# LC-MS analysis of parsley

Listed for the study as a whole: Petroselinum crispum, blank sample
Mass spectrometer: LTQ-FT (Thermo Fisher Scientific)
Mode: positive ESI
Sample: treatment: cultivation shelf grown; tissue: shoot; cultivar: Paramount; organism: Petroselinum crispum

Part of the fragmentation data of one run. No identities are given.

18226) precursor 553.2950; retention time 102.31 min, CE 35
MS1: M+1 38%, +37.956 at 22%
{"masses": [159.0543,161.1550,235.1145,243.1589,277.1851,319.2269,377.3723,393.3073], "heights": [8,8,5,5,100,29,6,5]}

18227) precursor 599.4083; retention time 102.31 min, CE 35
{"masses": [197.1250,203.1064,207.1655,209.1164,221.0500,223.1844,233.1883,237.1682,247.2216,251.2587,275.1989,287.2763,289.2675,299.3253,301.1894,311.2668,325.3776,343.2417,365.3165,373.3591,375.2764,377.3952,387.4247,389.3533,391.3192,401.3772,419.3686,431.4709,441.3685,443.3723,507.4011,525.4179,541.6202,563.4740,580.7170,581.4932], "heights": [9,12,7,14,38,14,7,8,10,6,11,8,10,12,7,10,6,9,13,8,13,12,10,8,24,9,18,19,8,6,44,7,8,21,27,100]}

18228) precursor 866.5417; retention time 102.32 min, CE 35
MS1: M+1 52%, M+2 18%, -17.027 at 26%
{"masses": [465.1944,485.3976,503.4579,509.1513,521.1912,537.6636,557.2573,557.8805,565.6555,570.3491,593.2718,599.6293,622.3950,639.6685,666.8934,679.4705,681.4479,683.5309,685.2045,686.1979,695.5998,704.8687,715.7427,733.6317,741.5676,743.8486,755.7458,778.5912,809.9342,812.1030,831.1511,832.0502,848.4926,849.0958,849.8718,850.6079], "heights": [7,11,14,6,25,10,10,8,9,6,10,6,5,6,13,6,7,7,100,10,5,12,7,7,9,5,12,11,11,5,6,8,34,74,57,13]}

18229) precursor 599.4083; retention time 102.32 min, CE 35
{"masses": [195.1487,203.1287,209.1252,211.2063,221.2505,222.1531,223.2005,273.3001,274.2177,285.2720,286.2367,287.2491,299.2834,300.3416,312.2199,313.2415,352.3051,365.4145,375.3452,388.3661,392.4209,420.4299,432.3863,490.2119,491.4274,507.5205,508.4266,509.3593,520.3101,527.3589,542.5253,544.4525,564.4152,565.5342,582.4658,583.4781], "heights": [9,13,13,10,53,12,16,9,10,11,11,13,11,9,10,10,28,11,12,13,16,16,8,12,21,12,19,29,16,8,12,9,17,15,94,100]}

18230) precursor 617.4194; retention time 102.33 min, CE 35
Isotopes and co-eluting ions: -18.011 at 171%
{"masses": [207.0371,221.1087,237.2954,263.2781,267.2383,274.2588,286.2132,287.3130,299.3168,327.2775,357.2319,364.1793,365.2915,387.3452,389.3202,419.2224,431.3348,448.3909,473.5491,475.3380,506.3120,507.7206,514.3795,524.4329,525.5173,527.3701,541.2899,542.5172,558.4404,559.5748,561.4874,581.3818,588.5460,597.9250,598.5421,599.5043], "heights": [11,16,6,8,6,5,7,8,7,8,8,6,8,5,6,6,13,8,7,6,6,5,9,30,63,6,8,10,13,19,5,21,6,6,100,78]}

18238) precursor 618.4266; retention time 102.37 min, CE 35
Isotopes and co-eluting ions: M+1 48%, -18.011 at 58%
{"masses": [181.1120,197.1961,203.1716,207.1844,209.1699,221.0968,222.2266,223.1552,225.1810,233.1831,251.2086,263.2505,275.3109,287.1759,299.3593,301.2766,311.1442,352.2574,365.3544,377.0845,389.3587,391.3770,431.2773,459.5469,472.3219,507.4854,511.4672,525.4061,526.5189,538.3929,543.6218,559.6133,581.4926,582.5500,599.4960,600.6349], "heights": [3,4,4,4,7,23,3,4,9,3,3,3,3,3,3,3,4,34,5,4,4,5,6,4,5,4,4,100,25,13,3,3,11,9,70,31]}

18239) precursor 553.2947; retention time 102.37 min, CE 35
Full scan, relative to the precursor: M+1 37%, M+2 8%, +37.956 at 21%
{"masses": [159.0734,161.0319,235.1804,243.1829,277.1931,319.0928,377.3554,393.3211], "heights": [8,7,4,4,100,28,5,3]}

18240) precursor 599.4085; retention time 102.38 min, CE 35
{"masses": [195.1268,197.0359,203.0942,209.2136,221.0981,223.1430,247.2210,261.2744,275.2138,289.3422,299.2636,301.3220,313.2307,321.2652,339.2847,365.3896,373.2269,375.2992,377.4131,379.4298,387.3194,391.3376,401.2051,413.3364,419.4470,431.4224,441.3273,443.3340,489.4937,507.4330,523.4286,525.4683,541.5114,543.4252,563.4419,581.3759], "heights": [5,5,5,9,30,8,5,7,5,5,9,5,5,5,5,5,5,5,7,5,8,15,7,5,9,18,6,6,5,46,6,6,7,6,21,100]}

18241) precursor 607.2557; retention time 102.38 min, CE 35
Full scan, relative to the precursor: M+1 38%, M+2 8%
{"masses": [487.3697,519.2933,520.4247,529.3784,547.3641,548.3198,561.3047,575.4308,579.3853,580.4484,589.3519], "heights": [3,16,2,4,100,13,4,5,94,15,6]}

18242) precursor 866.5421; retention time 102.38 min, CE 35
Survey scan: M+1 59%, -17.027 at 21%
{"masses": [369.0870,377.2954,450.2062,467.5019,485.4316,503.4458,511.4341,521.3062,543.5382,553.8306,573.6055,593.5061,598.5540,659.3491,667.2406,673.7621,685.2296,686.3442,695.5242,708.9874,709.7818,733.3047,741.8386,754.5156,777.3981,779.2318,791.6855,793.7689,796.3776,804.8637,809.7967,821.9133,822.7825,831.2357,849.0908,850.3625], "heights": [4,5,3,3,13,14,7,30,3,4,3,5,4,3,9,4,43,4,5,5,3,4,3,5,4,4,3,5,5,4,7,3,5,13,100,11]}

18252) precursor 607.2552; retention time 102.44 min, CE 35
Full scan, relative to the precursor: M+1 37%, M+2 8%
{"masses": [487.2741,519.3480,529.2268,547.3700,548.3803,561.3526,575.4753,579.3761,580.4507,589.3564], "heights": [4,16,3,100,13,3,3,99,14,6]}

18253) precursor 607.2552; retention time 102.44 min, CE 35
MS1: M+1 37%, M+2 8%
{"masses": [487.3207,519.3645,520.4177,529.4086,547.3804,548.3410,549.3353,561.3466,575.3950,579.4075,580.3725,581.3913,589.3664], "heights": [4,19,5,3,100,39,4,3,4,98,34,3,6]}

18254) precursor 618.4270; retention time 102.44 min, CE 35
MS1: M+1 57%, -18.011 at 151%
{"masses": [203.2272,207.2603,221.1630,223.1997,225.1804,233.2064,285.2061,286.1494,307.1899,313.1835,330.3068,339.3492,352.2994,364.3574,365.3808,373.2834,376.0355,377.2579,378.2836,389.4326,390.4421,391.3865,395.4720,431.4655,507.5698,511.4709,525.4093,526.4004,538.4379,543.3590,559.3461,560.4325,581.5146,582.5970,599.4571,600.7246], "heights": [3,6,22,5,11,6,3,3,3,4,3,3,13,8,4,4,3,4,3,3,3,8,3,4,6,5,100,13,4,4,6,3,16,5,93,50]}

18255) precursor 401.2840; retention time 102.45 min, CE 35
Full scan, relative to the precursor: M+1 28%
{"masses": [131.1077,133.0318,144.9949,151.0352,157.1299,169.1308,171.1539,173.0927,183.1853,185.2291,187.0938,194.9447,197.1518,199.1502,201.1339,209.1909,211.0938,215.0374,221.2046,223.2340,237.1789,239.1972,251.1934,253.2245,261.2079,265.2406,275.1254,277.2476,278.2169,279.2404,307.3202,317.1570,331.3024,343.3223,345.3919,383.3353], "heights": [12,15,48,16,16,11,19,19,12,10,100,15,20,14,10,22,13,13,19,12,13,12,11,11,13,24,11,16,19,13,13,66,9,29,9,37]}

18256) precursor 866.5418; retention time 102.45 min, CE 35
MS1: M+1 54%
{"masses": [315.2395,467.3962,485.4021,503.4279,504.5281,511.5742,521.2391,527.3350,557.3696,559.6172,631.6089,640.5677,649.3825,667.1043,668.0814,682.5118,683.4726,685.0845,686.1791,693.1326,695.7089,741.7089,743.6297,755.6104,807.8320,809.5882,810.5989,813.4437,817.4518,822.7183,831.1596,832.1174,848.5110,849.1966,850.1539,866.5527], "heights": [3,7,20,39,5,3,54,3,7,3,3,2,7,13,3,4,3,100,4,2,3,3,2,2,4,3,2,5,3,4,13,3,4,97,11,3]}

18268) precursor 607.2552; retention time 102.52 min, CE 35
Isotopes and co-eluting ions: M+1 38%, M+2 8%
{"masses": [487.4031,519.3495,529.4093,547.3445,548.3753,561.4014,575.4806,579.3630,580.4713,589.2921], "heights": [3,17,3,100,13,3,3,99,13,5]}

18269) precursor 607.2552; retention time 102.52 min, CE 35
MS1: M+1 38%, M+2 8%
{"masses": [487.2914,519.3614,520.4830,529.3079,547.3477,548.3907,549.4290,561.3179,575.4211,579.3426,580.3841,581.4003,589.2857,590.4480], "heights": [3,14,5,3,100,35,2,3,3,97,33,2,4,2]}

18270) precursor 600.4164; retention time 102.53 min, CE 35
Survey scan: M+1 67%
{"masses": [197.1667,203.1325,209.0372,221.0792,223.2379,225.1997,233.0923,237.1435,247.1773,251.1615,255.1654,259.2679,273.2670,274.3012,281.1909,286.3121,287.2846,289.3362,299.3240,313.1495,347.3109,352.3963,360.3920,365.3661,377.3563,391.1091,431.4129,490.4985,507.3835,508.3804,520.4200,564.6719,567.5788,581.4726,582.4869,585.4397], "heights": [16,16,18,54,17,12,14,22,14,13,33,13,15,12,15,12,13,13,17,16,14,15,12,21,16,22,17,16,59,28,29,26,20,72,100,12]}

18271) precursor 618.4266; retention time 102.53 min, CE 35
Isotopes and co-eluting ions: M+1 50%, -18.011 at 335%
{"masses": [181.2351,197.1001,207.1254,209.1908,221.1963,225.1194,233.2234,249.0716,251.1527,273.2610,287.3064,289.2808,299.1964,330.2653,339.3308,351.7882,352.4352,373.3376,377.3212,378.3721,411.3276,431.4312,459.3812,472.3354,507.4729,511.5486,525.4306,526.5425,538.2631,543.5245,559.5007,563.5215,581.5593,582.4621,599.4472,600.6516], "heights": [3,4,7,5,21,10,4,3,4,3,7,3,5,5,3,5,10,3,5,3,4,4,4,4,4,3,100,21,5,5,3,3,22,5,74,76]}

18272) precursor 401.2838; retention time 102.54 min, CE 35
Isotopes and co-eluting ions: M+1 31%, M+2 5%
{"masses": [133.0626,145.0670,147.0599,151.0240,173.1711,183.1559,185.2014,187.0959,195.1652,196.9882,199.1838,201.0862,209.2217,211.1686,213.1377,215.1728,221.1244,223.1228,235.2173,237.2377,251.2743,261.1725,263.2658,265.3174,275.3438,277.1609,278.1758,279.2815,307.2464,317.1608,327.1751,331.1556,343.3471,345.2018,383.3303,386.4120], "heights": [17,40,9,25,19,13,9,83,12,23,14,15,24,17,8,11,24,12,8,13,8,13,11,23,10,9,31,17,11,100,8,14,38,12,44,10]}

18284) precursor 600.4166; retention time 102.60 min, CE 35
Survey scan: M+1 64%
{"masses": [183.1889,185.0945,199.1731,203.2419,207.0623,209.1208,221.1893,233.1727,237.2743,249.1490,255.2701,263.1943,269.0292,273.2139,281.3148,285.2173,287.2125,289.1800,299.2344,313.3107,329.2969,365.4054,377.2534,383.4036,391.3795,431.2535,457.3929,507.3768,508.3586,520.7062,563.5007,564.4356,567.4009,581.4830,582.5721,585.4059], "heights": [12,13,16,16,12,20,46,20,13,17,38,19,19,14,13,14,15,12,22,14,12,21,19,20,16,15,12,34,31,22,19,17,20,79,100,19]}

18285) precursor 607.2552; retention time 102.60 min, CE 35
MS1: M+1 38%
{"masses": [487.4026,519.3472,520.4804,529.3852,547.3796,548.3524,549.4996,561.4371,575.4207,579.3569,580.3766,581.4506,589.3702], "heights": [4,18,7,3,100,37,4,3,3,96,34,4,6]}

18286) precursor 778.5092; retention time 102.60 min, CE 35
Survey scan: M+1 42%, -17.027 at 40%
{"masses": [287.2772,300.0108,442.4385,486.8781,493.3874,503.6014,525.4164,543.6448,546.5797,550.8818,551.5845,578.4595,585.2578,586.4636,589.4773,592.3510,615.4739,616.8214,631.7484,653.3605,678.5516,688.7975,691.9147,704.3140,716.7567,719.6907,720.9445,721.7147,732.9589,735.7708,742.7111,750.5051,759.4919,760.3199,760.9823,762.8400], "heights": [20,19,34,45,23,26,71,29,21,21,15,22,20,18,23,80,21,48,15,12,16,23,12,20,27,27,54,100,49,27,75,57,42,49,15,38]}

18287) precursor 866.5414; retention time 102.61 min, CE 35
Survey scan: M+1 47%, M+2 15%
{"masses": [448.8631,456.6982,459.1666,471.3638,495.3850,521.3755,531.5464,535.7040,536.7291,538.6047,563.6362,577.4442,580.5533,627.6068,653.8846,657.5461,663.5681,680.5372,681.6725,683.4684,685.3013,693.5028,707.5020,751.9534,753.2704,768.6697,777.5483,791.8771,794.5513,819.6703,822.0926,829.4808,837.3481,847.4471,848.2441,849.0864], "heights": [21,24,27,15,29,30,13,22,23,16,19,14,16,23,18,15,23,34,16,19,26,26,14,15,27,14,25,16,19,18,93,17,17,56,100,73]}

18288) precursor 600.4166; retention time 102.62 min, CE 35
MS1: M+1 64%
{"masses": [203.9965,207.1367,216.2592,221.1601,243.1557,255.3036,263.2528,273.1124,274.3334,287.3416,293.2969,296.1020,297.2851,298.3401,300.1227,317.3489,319.2184,353.2674,360.1982,365.0433,375.3185,377.4084,417.4028,429.5182,432.7454,491.5967,508.7679,538.2595,543.8120,545.3696,565.5740,566.4379,570.0991,583.5433,584.4955,586.6420], "heights": [10,12,9,13,9,13,9,10,10,11,13,9,10,10,13,10,9,25,9,25,13,9,13,11,11,14,13,10,18,13,34,12,10,100,45,10]}

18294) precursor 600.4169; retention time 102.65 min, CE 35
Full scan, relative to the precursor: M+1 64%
{"masses": [195.1279,203.1240,207.2049,209.2239,221.0628,223.2080,233.2883,246.9662,249.2430,251.2885,255.2358,261.2441,270.2277,273.2889,277.1962,281.2891,285.2919,291.1661,299.2182,313.3381,321.2272,352.3146,365.4167,377.3875,379.3619,383.3781,490.4833,507.4222,508.3648,520.4066,549.6196,563.5598,564.4911,567.3911,581.5840,582.5117], "heights": [17,15,15,23,60,16,21,17,13,16,30,17,16,16,13,15,13,18,25,13,13,21,18,20,13,22,19,52,30,32,14,16,28,13,100,94]}

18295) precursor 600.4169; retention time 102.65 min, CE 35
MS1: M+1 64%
{"masses": [197.2166,207.1936,209.1938,211.2609,221.1704,222.1556,223.1499,227.2772,233.0789,234.2096,236.9356,251.2214,255.2408,263.2345,265.2382,273.3004,286.2440,287.2834,291.2098,299.3425,300.2640,309.3551,313.3202,352.2828,365.4269,383.3689,439.3564,490.4623,508.3865,520.5059,564.6314,565.5462,567.3950,582.4762,583.5455,585.3631], "heights": [14,13,17,14,37,11,14,15,14,15,15,11,33,17,13,13,11,18,11,15,11,13,14,23,21,15,13,13,22,18,16,11,16,100,55,11]}

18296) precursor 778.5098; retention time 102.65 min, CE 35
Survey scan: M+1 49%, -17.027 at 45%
{"masses": [349.1674,392.3741,452.0803,462.5668,470.5427,473.5228,494.5153,496.5065,499.3801,503.2418,511.8124,539.6074,552.3639,567.4254,570.7038,596.3376,611.5028,632.4586,635.4323,637.6256,649.7159,658.0655,661.9055,688.6734,709.3194,716.2113,717.5909,718.7518,719.6013,720.7036,721.6591,735.2418,747.2741,759.7107,760.6824,778.5114], "heights": [23,16,19,11,15,39,10,14,14,11,16,21,9,23,9,35,17,18,8,10,15,19,15,25,9,11,10,10,43,12,71,35,18,57,100,41]}

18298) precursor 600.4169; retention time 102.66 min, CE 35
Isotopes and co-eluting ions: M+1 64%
{"masses": [209.0075,221.0960,222.1462,233.1675,234.1766,247.2242,249.2176,255.1943,270.2033,271.1952,274.2974,281.2789,298.3046,311.3740,314.3470,343.3176,353.2786,361.4088,366.3435,376.3280,379.4110,419.3716,442.3169,455.3955,491.5150,507.2721,509.5062,510.5861,515.3383,521.3356,565.3797,566.4255,583.4893,584.5191,585.8746,586.6506], "heights": [16,16,11,15,9,7,8,12,7,7,9,7,9,7,12,9,8,7,9,7,10,7,6,7,9,7,18,9,6,10,29,12,100,43,9,6]}

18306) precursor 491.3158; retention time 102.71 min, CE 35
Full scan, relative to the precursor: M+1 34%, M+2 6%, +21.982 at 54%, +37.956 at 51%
{"masses": [149.0432,175.0500,201.1562,237.1665,239.0055,241.2252,245.1283,251.2994,257.2531,269.1911,277.2790,295.2838,297.2244,307.3251,309.3164,323.0812,333.3470,341.2668,345.2813,358.2256,373.2365,389.4241,391.2324,395.2127,409.3628,417.3694,431.2631,432.3257,433.4468,435.4229,445.3308,446.7979,447.4254,455.4774,472.4836,473.4412], "heights": [6,5,4,4,6,9,4,4,6,14,5,4,6,5,11,4,6,5,4,4,5,4,19,4,12,15,13,16,15,8,9,4,7,7,25,100]}

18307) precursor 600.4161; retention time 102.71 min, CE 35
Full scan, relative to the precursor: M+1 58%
{"masses": [195.1176,199.1192,207.0901,221.2169,233.1223,234.2227,237.1591,247.2144,255.2271,265.2962,269.1930,270.2119,271.1243,277.1837,286.3232,287.2336,291.0225,293.1094,297.2388,299.2711,303.2369,325.1714,352.3996,360.3071,361.3206,362.3241,365.2847,383.3525,508.4185,509.5008,520.3231,526.5016,564.5536,568.5137,582.4601,583.4991], "heights": [14,11,12,36,21,12,15,13,27,11,12,15,11,10,15,15,16,11,11,23,14,11,18,17,11,11,13,13,26,13,18,13,19,15,100,55]}

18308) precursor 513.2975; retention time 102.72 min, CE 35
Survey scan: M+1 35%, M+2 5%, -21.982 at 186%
{"masses": [379.2161], "heights": [100]}

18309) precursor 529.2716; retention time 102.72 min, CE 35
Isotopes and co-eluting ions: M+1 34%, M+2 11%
{"masses": [395.1571,511.4951], "heights": [100,4]}

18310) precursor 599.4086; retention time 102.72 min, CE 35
{"masses": [211.1783,221.0994,223.2137,225.1577,233.1117,263.2056,281.2899,285.3368,299.2800,353.2975,355.3552,359.3561,365.2096,373.3348,375.3677,377.2576,391.3602,399.2330,413.3068,417.2727,419.3344,423.2725,425.3761,431.2622,441.4162,499.4158,506.3004,507.4351,519.3893,525.4073,541.5900,543.2858,563.5034,567.4592,580.5701,581.4806], "heights": [6,23,6,6,6,6,6,6,8,6,5,8,8,5,5,7,12,6,6,6,11,5,6,7,7,5,7,52,5,7,8,7,20,13,21,100]}

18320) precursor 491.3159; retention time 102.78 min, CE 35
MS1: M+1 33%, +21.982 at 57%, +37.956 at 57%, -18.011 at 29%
{"masses": [149.1156,213.1357,217.1846,253.2006,255.2778,257.2647,265.2913,267.1254,269.2005,283.0829,295.2464,299.2216,309.2422,311.2799,351.0666,356.9368,373.2906,375.2517,377.3807,379.3757,390.7156,391.3728,397.2283,399.1982,403.3633,407.2860,409.3737,417.4416,431.3091,433.3385,435.3042,437.2877,445.2748,455.3818,463.3573,473.3062], "heights": [4,3,3,3,10,3,3,6,18,4,4,5,6,4,3,9,9,5,5,3,3,23,4,3,3,6,12,5,5,4,5,3,4,13,3,100]}

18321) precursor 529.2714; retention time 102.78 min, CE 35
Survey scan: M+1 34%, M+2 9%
{"masses": [395.1372,511.4026], "heights": [100,3]}

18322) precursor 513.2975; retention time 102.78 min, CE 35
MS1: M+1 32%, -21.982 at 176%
{"masses": [379.2681], "heights": [100]}

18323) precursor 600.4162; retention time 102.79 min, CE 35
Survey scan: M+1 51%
{"masses": [203.0853,207.2471,209.2199,211.1579,221.2021,223.1737,233.2681,234.2443,237.1075,255.2205,259.3216,263.1950,269.3290,270.2806,273.2596,277.3408,287.2617,299.2105,303.1470,313.3045,352.3328,360.4147,365.3464,377.4543,383.2031,392.3441,490.3333,507.6642,508.4353,520.4567,549.5110,564.4969,567.4427,582.4378,583.5410,585.5041], "heights": [11,14,12,16,26,14,20,13,16,35,11,12,13,15,11,12,14,17,12,12,12,14,12,12,23,14,15,14,32,16,17,28,16,100,36,11]}

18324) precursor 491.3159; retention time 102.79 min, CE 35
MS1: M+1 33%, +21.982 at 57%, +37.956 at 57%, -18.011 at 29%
{"masses": [161.0754,173.1995,209.1184,210.9325,223.2556,236.1715,255.1783,258.1462,267.1342,269.2560,309.2300,319.3469,341.2236,358.2395,373.4397,375.3666,389.4791,391.3171,394.1383,409.1545,410.3086,431.2919,432.2070,433.2522,434.3778,435.3544,436.2017,447.5472,448.3636,450.2585,456.3808,460.4905,473.3911,474.5233,475.4709,476.6963], "heights": [8,9,9,6,5,5,8,7,12,14,5,5,6,6,9,8,6,18,7,11,7,11,25,28,14,9,5,12,12,5,10,7,100,66,8,5]}

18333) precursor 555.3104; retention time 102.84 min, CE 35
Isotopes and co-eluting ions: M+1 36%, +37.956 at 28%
{"masses": [159.1496,161.0947,162.9985,187.0647,189.0267,201.1280,203.0724,217.1894,227.1627,239.2405,245.1532,247.2223,253.1593,265.3112,279.2285,287.1887,293.3623,307.3063,309.3409,311.1606,321.3265,323.2532,377.3577,393.2424,395.2753,403.3126,421.2892,537.2396], "heights": [3,38,3,2,3,3,3,4,2,3,14,5,3,2,4,3,3,3,3,4,100,7,16,7,5,2,4,9]}
